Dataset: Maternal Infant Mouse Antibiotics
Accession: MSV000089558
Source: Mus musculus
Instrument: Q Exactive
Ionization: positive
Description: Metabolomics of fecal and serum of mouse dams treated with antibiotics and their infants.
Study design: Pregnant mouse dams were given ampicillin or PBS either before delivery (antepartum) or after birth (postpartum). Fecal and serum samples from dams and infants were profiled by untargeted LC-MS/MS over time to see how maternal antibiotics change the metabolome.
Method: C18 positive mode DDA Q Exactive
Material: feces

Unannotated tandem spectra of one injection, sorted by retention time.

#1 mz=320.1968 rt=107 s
Large | 276.2074 / 320.1973
Small | 52.9366 / 151.1236 / 154.0864 / 175.0902 / 184.8241 / 189.1236 / 233.1650 / 244.1731 / 250.8417 / 252.0245 / 257.7328 / 278.2226 / 296.9203 / 302.0693

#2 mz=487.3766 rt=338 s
Large | 487.3763
Small | 69.0701 / 90.9768 / 91.8912 / 123.0441 / 135.1172 / 147.8570 / 149.0597 / 156.1298 / 158.9641 / 161.8411 / 165.0916 / 177.8774 / 226.7530 / 405.3526 / 421.2319 / 427.8990
